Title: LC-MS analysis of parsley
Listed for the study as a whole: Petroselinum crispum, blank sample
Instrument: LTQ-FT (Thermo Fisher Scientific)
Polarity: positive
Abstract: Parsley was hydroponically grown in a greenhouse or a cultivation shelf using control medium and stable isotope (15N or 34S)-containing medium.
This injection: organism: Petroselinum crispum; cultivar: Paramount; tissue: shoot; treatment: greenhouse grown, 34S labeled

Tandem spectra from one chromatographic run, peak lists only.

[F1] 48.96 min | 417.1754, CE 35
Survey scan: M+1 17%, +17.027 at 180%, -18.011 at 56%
399.3131:999
373.2024:473
387.4062:440
311.3457:193
357.1284:193
381.4610:149
231.1102:110
149.0169:93
298.9278:83
290.1135:82
333.3370:77
233.0699:77
292.3487:66
389.7484:60
163.0382:55

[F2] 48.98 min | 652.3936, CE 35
271.0505:999
520.0989:981
272.1182:972
617.1143:556
519.1758:253
566.1214:93
235.1688:92
278.9871:89
367.0334:76
434.1467:69
191.0498:65
411.0504:61
476.2424:53
322.9712:50
616.2408:32
499.0814:31

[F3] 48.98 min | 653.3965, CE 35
271.0702:999
521.1381:878
272.0633:678
273.0568:569
618.0898:428
520.2295:357
519.1367:148
567.0894:130
617.2833:65
278.8563:59
191.1179:57
234.9699:55
279.9099:49
435.1241:48
368.1199:47
235.9923:45
366.9781:41
477.1512:41
322.9740:39

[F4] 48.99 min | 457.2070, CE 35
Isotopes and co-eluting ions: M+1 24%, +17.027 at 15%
438.9536:999
191.0930:373
420.9286:220
209.0598:170
305.1840:107
413.1066:84
295.1417:73
439.7443:59
319.0319:45
207.7978:34
411.3797:33
345.0716:31

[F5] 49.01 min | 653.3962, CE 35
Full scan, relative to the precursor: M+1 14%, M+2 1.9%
521.2005:999
271.0160:982
272.1008:772
273.1730:635
520.2728:344
618.1733:248
519.2080:191
567.0359:135
435.2172:88
477.2101:49
617.3870:39
234.8831:37
433.1147:33
280.0600:31
635.1703:30

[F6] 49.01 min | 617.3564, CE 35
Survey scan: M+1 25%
599.2188:999
574.9744:363
407.4414:346
447.3593:227
481.7806:221
329.2174:220
568.1912:204
366.9274:181
286.2740:126
300.2911:125
466.4395:118
271.1462:102
303.3022:96
426.0743:71
443.1497:71

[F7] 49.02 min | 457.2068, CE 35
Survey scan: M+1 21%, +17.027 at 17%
439.0578:999
420.9682:422
305.0548:343
191.1294:298
209.0674:235
395.2583:77
337.0545:67
307.1705:67
327.2885:59
243.1482:54
429.4328:52
275.2072:51
294.3178:45
239.1418:43
301.3206:41
382.0527:35
397.3332:34
367.3103:33

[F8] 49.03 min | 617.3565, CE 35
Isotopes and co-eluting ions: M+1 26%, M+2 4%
599.2642:999
573.4369:427
316.6954:314
311.0941:143
582.8192:138
485.3341:133
585.3242:96
563.2414:90
510.0641:85
231.0333:79
571.3234:79
557.4186:69
529.3972:60
527.5865:59
432.3030:59
581.5627:56
487.5522:54
555.5142:49
587.0825:40
572.2943:39

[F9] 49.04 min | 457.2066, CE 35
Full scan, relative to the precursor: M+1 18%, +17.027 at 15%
439.0881:999
191.1400:474
420.9904:431
305.0472:337
381.3091:144
133.1604:115
209.0539:109
413.2358:106
440.2802:106
438.3084:93
299.2596:89
395.2960:80
392.8441:53
323.7710:50
410.2314:48
414.9642:47
248.9142:45
343.3924:39
164.9360:37
235.1433:35
292.3481:34

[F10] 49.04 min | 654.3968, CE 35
522.0928:999
272.0271:674
271.0123:467
273.0679:434
619.0023:298
521.0937:256
274.1587:211
520.2531:193
568.1384:63
519.1883:56
369.1458:52
499.9644:42
576.7184:40
435.1598:37
278.9229:35
503.9113:32

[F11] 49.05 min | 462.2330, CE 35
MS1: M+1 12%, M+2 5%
333.1958:999
444.3134:889
399.1819:464
283.0194:312
164.1821:164
390.2618:153
151.0893:129
172.9056:118
258.8476:114
179.0016:110
330.1655:100
277.1553:97
146.0541:96
407.4968:93
181.1330:91
310.1682:88
313.0620:88
387.0399:80
135.0321:78
265.2498:69
448.3492:69
282.0630:69
192.9041:60
230.2379:60
415.4188:53
445.1682:53
416.2276:53
315.1422:51
214.0567:49
311.2662:47
400.0039:47
336.9275:41
306.9625:38
149.0430:38
229.0910:36
401.2129:35

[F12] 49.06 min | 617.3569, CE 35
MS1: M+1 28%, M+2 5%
599.3080:999
519.2680:678
563.5555:455
581.3033:335
573.4423:159
558.3658:140
589.5795:140
377.1509:140
545.1943:131
473.3660:103
600.0013:93
555.4338:75
468.2340:75

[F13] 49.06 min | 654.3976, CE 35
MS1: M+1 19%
619.1420:999
272.1503:261
271.1591:210
273.0924:176
618.4561:164
280.9361:148
639.1506:123
521.2350:100
522.2075:87
235.0017:78
237.1542:76
368.0786:73
531.9691:68
274.1774:67
436.2814:66
456.8301:64
412.0446:59
279.8236:56
279.1788:55
369.1057:46
193.1180:42
616.9926:39
499.3721:34
520.2914:34
640.3028:33
250.1365:32
577.2339:32
412.9911:31

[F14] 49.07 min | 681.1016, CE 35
301.1266:999
549.0900:437
286.1227:86
595.0640:56
463.1131:48
505.1276:39

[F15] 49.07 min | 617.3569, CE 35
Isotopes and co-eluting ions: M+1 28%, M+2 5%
600.2944:999
366.8932:385
303.2731:311
587.0533:300
278.9752:240
454.2489:173
556.2368:162
368.2007:139
324.1831:127
574.7261:127
465.4982:127
576.5114:116

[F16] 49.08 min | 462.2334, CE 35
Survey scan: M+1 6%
444.1598:999
333.2506:848
445.0883:342
399.0659:274
448.3465:242
135.0571:187
435.2250:171
132.9058:162
223.0139:135
428.1507:133
389.1834:126
277.1457:125
192.9430:116
390.1807:107
300.1820:101
401.1562:97
382.1246:97
230.8940:92
366.8406:91
402.0636:84
253.2933:78
409.1988:69
309.3368:66
400.1731:66
427.4802:66
313.0198:63
315.0339:62
281.2048:47
321.0244:47
418.2016:47
288.9268:44
147.1385:44
164.1236:41
246.9603:34
297.2673:31
235.9789:31

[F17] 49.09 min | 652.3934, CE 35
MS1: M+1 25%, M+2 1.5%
619.1613:999
618.3443:137
522.2562:107
272.0705:96
236.9856:85
192.0583:74
367.1930:73
273.1326:72
270.9748:68
235.0184:66
369.0566:64
280.0583:62
278.8131:59
521.3986:56
280.9957:55
325.0530:54
235.9396:47
190.7984:42
413.1420:41
322.9359:34
323.9775:31

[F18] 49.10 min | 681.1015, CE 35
301.1017:999
549.0812:474
286.0797:89
595.1415:58
463.1250:45
505.1657:34

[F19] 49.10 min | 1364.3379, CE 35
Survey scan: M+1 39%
1301.4707:999
1345.5027:534

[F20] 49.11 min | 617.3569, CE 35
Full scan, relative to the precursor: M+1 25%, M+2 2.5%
413.3639:999
302.9682:452
586.9290:414
279.2645:409
601.4261:365
438.8795:358
528.6192:335
600.2516:311

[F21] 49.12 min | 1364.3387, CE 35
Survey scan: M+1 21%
845.6170:999
771.3085:859

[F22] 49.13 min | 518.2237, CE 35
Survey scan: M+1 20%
355.1072:999
270.9271:852
338.4160:761
474.0911:741
301.9647:653
473.1656:436
431.3990:404
296.2609:397
457.8453:392
307.3044:370
500.8297:327
350.1830:224
162.9825:222

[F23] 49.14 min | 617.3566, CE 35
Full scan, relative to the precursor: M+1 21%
600.1841:999
547.1041:183
505.4634:138
498.4691:118
601.3643:95
366.9630:95
510.3775:52

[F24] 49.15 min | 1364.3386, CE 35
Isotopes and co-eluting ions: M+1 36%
1178.8124:999
872.2881:379
1313.6331:210
1003.2512:188

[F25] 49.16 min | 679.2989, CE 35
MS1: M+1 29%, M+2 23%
647.1022:999
626.1584:221
603.1530:215
610.8705:190
547.0798:167
382.3934:160
464.5119:129
660.6524:126
437.4077:104
508.0363:89
369.0699:84
514.4529:76
343.2018:64
663.3024:64
586.9045:63
643.4009:63
629.4720:52

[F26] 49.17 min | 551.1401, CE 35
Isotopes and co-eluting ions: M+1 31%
303.1483:999
301.1189:322
302.1341:308
533.0652:219
465.1223:171
345.1819:99
515.0634:82
327.1697:78
410.9966:61
507.1645:59
464.0706:50
532.4244:43
463.0104:38
178.9258:32

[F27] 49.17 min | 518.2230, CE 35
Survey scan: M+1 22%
500.6507:999
508.9418:297
384.1875:233
474.3087:197
338.8340:183
218.0924:148
456.8350:100

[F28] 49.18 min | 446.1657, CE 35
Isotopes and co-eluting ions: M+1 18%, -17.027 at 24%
205.0093:999
247.1044:751
392.9585:653
181.0213:613
289.1875:576
375.0526:185
271.0322:140
428.5098:106
266.0054:105
248.0254:99
188.9962:92
411.0431:90
429.1875:77
153.0500:75
223.0066:75
173.0894:59
145.0140:54
230.9999:50
148.9448:45
307.0175:38

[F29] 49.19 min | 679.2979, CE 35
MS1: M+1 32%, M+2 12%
647.4414:999
522.2691:322
489.1548:217
477.1395:190
611.2598:127
508.1296:112
514.2026:48
351.2098:38

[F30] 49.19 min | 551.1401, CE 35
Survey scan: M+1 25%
303.0909:999
302.1450:402
301.1083:335
533.2337:195
465.1631:126
464.2006:102
515.2073:88
345.1551:87
411.0939:84
327.2328:78
463.3476:54
532.4858:44
178.9854:43
369.1300:41
507.1641:34

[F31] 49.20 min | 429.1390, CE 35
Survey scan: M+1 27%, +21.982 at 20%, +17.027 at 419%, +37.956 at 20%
401.3082:999
379.1769:958
289.8090:907
411.2073:662
386.3772:638
279.0106:503
191.0277:479
412.4697:479
263.1021:413
415.0370:389
354.3775:342
355.2628:322
402.2002:320
385.3661:279
285.0812:252
358.3551:207
165.1128:206
232.8815:206
410.1794:184

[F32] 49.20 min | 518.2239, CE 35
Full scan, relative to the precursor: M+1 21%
501.4933:999
488.1650:552
503.2930:482
500.5576:466
285.3045:414
362.2186:381
363.2609:381
433.1611:276

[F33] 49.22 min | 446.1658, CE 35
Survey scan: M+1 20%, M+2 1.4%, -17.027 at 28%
205.0320:999
247.0726:743
181.0334:636
392.9583:630
289.1800:566
375.1297:197
428.8903:122
411.0017:117
271.1124:113
189.0107:109
248.0194:97
266.0873:79
230.9547:78
153.1043:65
173.0585:62
223.0028:62
428.2307:60
149.0340:49
145.0932:48
193.0426:43
307.0491:37

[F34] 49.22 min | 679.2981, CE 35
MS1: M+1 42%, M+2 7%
647.3628:999
522.1868:330
464.1791:146
629.2391:126
490.2924:118
401.3175:106
508.0735:77
643.2444:47
603.1454:44
611.2049:34

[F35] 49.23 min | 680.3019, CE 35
519.5874:999
358.1771:379
523.4688:214
213.9521:180
463.4137:162
502.4407:109

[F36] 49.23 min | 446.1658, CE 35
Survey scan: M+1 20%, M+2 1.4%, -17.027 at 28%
394.0199:999
206.0767:954
248.0644:849
290.1502:726
204.9593:679
180.9607:569
182.0928:530
247.2292:414
430.0643:191
376.1943:189
272.1761:171
393.1889:163
189.0073:155
411.8508:136
289.0871:136
429.2407:100
223.9571:90
173.1458:76
249.0622:74
153.1591:67
190.0093:63
231.0611:63
267.0416:62
307.8660:57
266.1382:56
222.8906:53
148.9698:46
149.9913:42
146.0096:41
145.0375:39
164.0618:38
231.9607:38
154.0961:36
174.0186:35
178.1802:32
271.1774:32

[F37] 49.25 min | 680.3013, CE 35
647.2384:999
522.2321:576
603.7100:219
629.2475:177
370.7831:161
401.3705:156
464.1069:116
286.6986:110
630.0613:96
643.1585:84
315.1963:84
611.4758:74
619.1547:63
661.2711:53

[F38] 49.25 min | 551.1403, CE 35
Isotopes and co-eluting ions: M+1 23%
303.1810:999
302.2239:407
301.1216:331
533.2559:221
515.1485:134
345.0636:127
465.1424:125
464.0540:89
532.5415:74
411.1270:73
327.0549:50
369.2192:50
506.1013:30

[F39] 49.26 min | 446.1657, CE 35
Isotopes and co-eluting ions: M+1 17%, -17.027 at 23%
206.1223:999
248.0531:877
394.0197:862
204.9939:736
290.2019:647
181.0659:609
182.1142:522
247.1158:416
376.0240:319
429.7315:299
289.2812:227
393.2022:178
272.1499:141
411.9789:124
189.0356:110
249.0481:91
153.0970:81
428.9406:77
267.0732:74
266.0467:74
271.0034:68
231.9297:59
189.9871:59
223.1871:50
410.9834:50
223.9518:50
172.9705:49
145.1318:48
194.0120:48
231.1742:47
154.0694:42
145.9080:31
374.8255:30

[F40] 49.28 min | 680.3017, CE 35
647.3776:999
522.3078:166
629.1844:90
464.3901:82
643.1004:76
490.3007:76
619.5787:54
661.1818:41
648.6683:37
507.9025:32
